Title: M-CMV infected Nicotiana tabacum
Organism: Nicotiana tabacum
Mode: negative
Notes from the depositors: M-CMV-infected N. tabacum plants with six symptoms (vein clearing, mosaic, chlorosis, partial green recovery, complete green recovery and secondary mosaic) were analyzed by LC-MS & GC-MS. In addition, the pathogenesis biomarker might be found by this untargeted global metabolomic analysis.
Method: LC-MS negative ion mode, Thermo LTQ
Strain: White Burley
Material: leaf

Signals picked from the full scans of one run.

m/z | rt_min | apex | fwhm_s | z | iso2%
657.4 | 5.00 | 6.7e2 | 15 | - | -
378.5 | 5.00 | 6.2e2 | 8 | - | -
613.3 | 5.00 | 1.9e3 | 2 | - | -
519.4 | 5.00 | 1.6e3 | 6 | - | -
424.4 | 5.00 | 8.2e2 | 4 | - | -
705.2 | 5.00 | 7.9e2 | 2 | - | -
661.5 | 5.00 | 7.1e2 | 4 | - | -
623.3 | 5.00 | 6.9e2 | 7 | - | -
637.2 | 5.00 | 6.6e2 | 3 | - | -
321.2 | 5.01 | 2.3e3 | 2 | - | -
643.3 | 5.01 | 1.8e3 | 2 | 1 | -
583.6 | 5.01 | 9.8e2 | 8 | - | -
529.4 | 5.01 | 9.6e2 | 6 | - | -
833.1 | 5.01 | 9.5e2 | 5 | - | -
820.4 | 5.01 | 8.6e2 | 6 | - | -
579.4 | 5.01 | 7.9e2 | 4 | - | -
473.1 | 5.01 | 6.5e2 | 5 | - | -
728.2 | 5.01 | 6.3e2 | 4 | - | -
250.3 | 5.02 | 5.0e3 | 2 | - | -
229.0 | 5.02 | 3.0e3 | 52 | - | -
401.1 | 5.02 | 2.2e3 | 19 | - | -
710.6 | 5.02 | 1.9e3 | 3 | - | -
665.3 | 5.02 | 1.0e3 | 5 | - | -
541.4 | 5.02 | 9.4e2 | 8 | - | -
352.4 | 5.02 | 7.1e2 | 19 | - | -
795.2 | 5.02 | 6.5e2 | 6 | - | -
441.2 | 5.02 | 6.0e2 | 8 | - | -
587.5 | 5.02 | 6.0e2 | 6 | - | -
484.5 | 5.03 | 1.4e3 | 6 | - | -
912.7 | 5.03 | 1.2e3 | 5 | - | -
543.4 | 5.03 | 9.0e2 | 12 | - | -
564.6 | 5.03 | 8.7e2 | 7 | - | -
568.4 | 5.03 | 8.5e2 | 6 | - | -
888.5 | 5.03 | 7.8e2 | 3 | - | -
542.4 | 5.03 | 7.5e2 | 5 | - | -
843.0 | 5.03 | 7.4e2 | 4 | - | -
457.3 | 5.03 | 7.3e2 | 4 | - | -
817.6 | 5.03 | 7.3e2 | 8 | - | -
674.4 | 5.03 | 7.2e2 | 4 | - | -
697.1 | 5.04 | 4.7e3 | 2 | 1 | -
313.4 | 5.04 | 4.2e3 | 2 | - | -
365.3 | 5.04 | 3.6e3 | 2 | - | -
385.1 | 5.04 | 3.6e3 | 2 | 1 | -
491.4 | 5.04 | 3.4e3 | 3 | 1 | -
380.3 | 5.04 | 3.1e3 | 3 | - | -
474.7 | 5.04 | 2.6e3 | 1 | - | -
235.2 | 5.04 | 2.3e3 | 2 | - | -
307.3 | 5.04 | 2.3e3 | 2 | - | -
413.2 | 5.04 | 1.6e3 | 2 | - | -
653.5 | 5.04 | 1.3e3 | 8 | - | -
363.3 | 5.04 | 1.3e3 | 5 | - | -
428.3 | 5.04 | 1.1e3 | 5 | - | -
670.6 | 5.04 | 9.9e2 | 5 | - | -
469.4 | 5.04 | 9.0e2 | 6 | - | -
687.0 | 5.04 | 8.6e2 | 5 | - | -
712.5 | 5.04 | 6.9e2 | 5 | - | -
701.2 | 5.04 | 6.7e2 | 5 | - | -
695.3 | 5.04 | 6.3e2 | 14 | - | -
384.8 | 5.04 | 3.9e3 | 4 | - | -
605.3 | 5.04 | 2.5e3 | 1 | 1 | -
707.4 | 5.04 | 2.5e3 | 4 | 1 | -
144.3 | 5.04 | 2.5e3 | 28 | - | -
603.4 | 5.04 | 1.5e3 | 3 | - | -
400.3 | 5.04 | 1.0e3 | 3 | - | -
142.1 | 5.04 | 9.0e2 | 20 | - | -
789.4 | 5.04 | 8.0e2 | 2 | - | -
390.4 | 5.04 | 6.8e2 | 4 | - | -
807.6 | 5.04 | 6.6e2 | 5 | - | -
706.6 | 5.04 | 6.4e2 | 4 | - | -
416.5 | 5.04 | 6.4e2 | 7 | - | -
223.2 | 5.05 | 4.8e3 | 2 | 1 | -
285.1 | 5.05 | 3.4e3 | 2 | - | -
655.3 | 5.05 | 1.3e3 | 2 | - | -
663.2 | 5.05 | 1.3e3 | 5 | - | -
773.4 | 5.05 | 1.1e3 | 3 | 1 | -
664.6 | 5.05 | 9.9e2 | 4 | - | -
360.5 | 5.05 | 8.5e2 | 2 | - | -
463.4 | 5.05 | 8.3e2 | 8 | - | -
680.6 | 5.05 | 7.0e2 | 9 | - | -
280.3 | 5.06 | 2.2e3 | 2 | - | -
298.4 | 5.06 | 1.9e3 | 2 | - | -
264.7 | 5.06 | 1.8e3 | 4 | - | -
651.5 | 5.06 | 1.8e3 | 6 | 1 | -
748.5 | 5.06 | 7.9e2 | 4 | - | -
553.3 | 5.06 | 7.1e2 | 9 | - | -
720.5 | 5.06 | 7.0e2 | 6 | - | -
523.4 | 5.07 | 4.5e3 | 3 | 1 | 16
377.3 | 5.07 | 1.5e3 | 2 | - | -
620.8 | 5.07 | 9.6e2 | 3 | - | -
247.2 | 5.07 | 8.2e2 | 6 | - | -
671.1 | 5.07 | 7.4e2 | 2 | - | -
889.4 | 5.07 | 7.1e2 | 7 | - | -
688.4 | 5.07 | 6.9e2 | 6 | - | -
672.3 | 5.07 | 6.7e2 | 5 | - | -
610.6 | 5.07 | 5.8e2 | 5 | - | -
409.0 | 5.08 | 1.9e3 | 2 | - | -
389.3 | 5.08 | 7.3e2 | 4 | - | -
771.5 | 5.08 | 6.8e2 | 6 | - | -
694.9 | 5.08 | 6.2e2 | 4 | - | -
267.3 | 5.08 | 3.4e3 | 4 | 1 | -
697.2 | 5.08 | 2.3e3 | 2 | - | -
696.5 | 5.08 | 1.2e3 | 7 | - | -
672.6 | 5.08 | 1.0e3 | 10 | - | -
602.8 | 5.08 | 1.0e3 | 3 | - | -
592.3 | 5.08 | 9.7e2 | 6 | - | -
687.5 | 5.08 | 8.1e2 | 3 | - | -
686.5 | 5.08 | 8.1e2 | 2 | - | -
635.5 | 5.08 | 6.0e2 | 3 | - | -
769.3 | 5.08 | 5.9e2 | 9 | - | -
770.4 | 5.08 | 5.7e2 | 5 | - | -
593.2 | 5.09 | 4.2e3 | 4 | 1 | -
689.5 | 5.09 | 3.6e3 | 2 | - | -
482.4 | 5.09 | 2.2e3 | 2 | - | -
433.3 | 5.09 | 1.5e3 | 4 | - | -
473.3 | 5.09 | 1.3e3 | 2 | - | -
567.4 | 5.09 | 1.1e3 | 5 | - | -
435.3 | 5.09 | 8.1e2 | 7 | - | -
931.2 | 5.09 | 7.4e2 | 4 | - | -
735.3 | 5.09 | 7.3e2 | 6 | - | -
788.4 | 5.09 | 6.6e2 | 4 | - | -
805.4 | 5.09 | 6.4e2 | 4 | - | -
471.4 | 5.09 | 6.2e2 | 9 | - | -
547.5 | 5.09 | 5.8e2 | 17 | - | -
365.3 | 5.10 | 5.0e3 | 3 | 1 | -
545.3 | 5.10 | 1.4e3 | 8 | - | -
578.6 | 5.10 | 1.3e3 | 4 | - | -
611.2 | 5.10 | 1.2e3 | 3 | - | -
86.2 | 5.10 | 1.1e3 | 9 | - | -
813.5 | 5.10 | 8.5e2 | 7 | - | -
765.6 | 5.10 | 8.3e2 | 4 | - | -
495.3 | 5.10 | 8.0e2 | 6 | - | -
502.3 | 5.10 | 8.0e2 | 2 | - | -
626.6 | 5.10 | 7.6e2 | 7 | - | -
760.7 | 5.10 | 7.2e2 | 4 | - | -
240.2 | 5.10 | 6.9e2 | 20 | - | -
286.6 | 5.10 | 6.4e2 | 5 | - | -
791.6 | 5.11 | 2.2e3 | 4 | 1 | -
335.3 | 5.11 | 2.0e3 | 13 | - | -
425.4 | 5.11 | 1.2e3 | 4 | - | -
362.7 | 5.11 | 9.5e2 | 13 | - | -
349.3 | 5.11 | 9.2e2 | 11 | - | -
790.8 | 5.11 | 7.4e2 | 5 | - | -
900.5 | 5.11 | 7.2e2 | 3 | - | -
340.3 | 5.11 | 7.1e2 | 6 | - | -
870.7 | 5.11 | 6.1e2 | 4 | - | -
388.6 | 5.11 | 5.7e2 | 4 | - | -
322.2 | 5.12 | 3.9e3 | 2 | - | -
645.5 | 5.12 | 2.6e3 | 6 | - | -
396.3 | 5.12 | 1.7e3 | 3 | - | -
230.2 | 5.12 | 9.9e2 | 8 | - | -
421.3 | 5.12 | 9.6e2 | 10 | - | -
379.2 | 5.12 | 9.0e2 | 10 | - | -
711.5 | 5.12 | 7.6e2 | 3 | - | -
562.7 | 5.12 | 6.5e2 | 3 | - | -
501.3 | 5.12 | 2.5e3 | 4 | - | -
237.2 | 5.12 | 2.0e3 | 2 | - | -
353.3 | 5.12 | 1.6e3 | 7 | - | -
565.2 | 5.12 | 1.4e3 | 3 | - | -
376.4 | 5.12 | 1.0e3 | 4 | - | -
330.3 | 5.12 | 8.8e2 | 8 | - | -
758.6 | 5.12 | 8.7e2 | 6 | - | -
208.1 | 5.12 | 8.3e2 | 14 | - | -
274.3 | 5.12 | 7.8e2 | 5 | - | -
414.4 | 5.12 | 7.5e2 | 3 | - | -
500.5 | 5.12 | 7.4e2 | 13 | - | -
796.4 | 5.12 | 6.4e2 | 6 | - | -
497.3 | 5.13 | 2.2e3 | 4 | 1 | -
206.3 | 5.13 | 2.0e3 | 2 | - | -
872.9 | 5.13 | 1.6e3 | 6 | - | -
314.5 | 5.13 | 1.1e3 | 9 | - | -
360.5 | 5.13 | 1.1e3 | 7 | - | -
934.8 | 5.13 | 9.6e2 | 5 | - | -
352.6 | 5.13 | 6.0e2 | 2 | - | -
699.1 | 5.14 | 3.2e3 | 2 | - | -
530.4 | 5.14 | 8.2e2 | 2 | - | -
515.4 | 5.14 | 6.4e2 | 7 | - | -
288.2 | 5.15 | 3.4e3 | 1 | 1 | -
342.3 | 5.15 | 1.9e3 | 2 | - | -
451.5 | 5.15 | 1.4e3 | 5 | - | -
287.5 | 5.15 | 9.4e2 | 6 | - | -
875.2 | 5.15 | 8.6e2 | 11 | - | -
422.5 | 5.15 | 7.3e2 | 6 | - | -
891.3 | 5.15 | 7.2e2 | 3 | - | -
702.5 | 5.15 | 7.2e2 | 3 | - | -
259.2 | 5.15 | 6.3e2 | 15 | - | -
587.4 | 5.15 | 6.1e2 | 5 | - | -
703.5 | 5.15 | 5.9e2 | 4 | - | -
249.2 | 5.16 | 4.7e3 | 2 | - | -
627.5 | 5.16 | 2.1e3 | 3 | - | -
818.2 | 5.16 | 2.0e3 | 9 | - | -
628.5 | 5.16 | 1.9e3 | 2 | - | -
624.7 | 5.16 | 1.7e3 | 3 | - | -
443.3 | 5.16 | 1.7e3 | 3 | - | -
431.4 | 5.16 | 1.3e3 | 4 | - | -
751.4 | 5.16 | 1.1e3 | 9 | - | -
273.2 | 5.16 | 1.1e3 | 15 | - | -
272.3 | 5.16 | 8.1e2 | 22 | - | -
974.3 | 5.16 | 6.0e2 | 4 | - | -
643.4 | 5.16 | 2.8e3 | 2 | - | -
887.5 | 5.16 | 2.6e3 | 6 | - | -
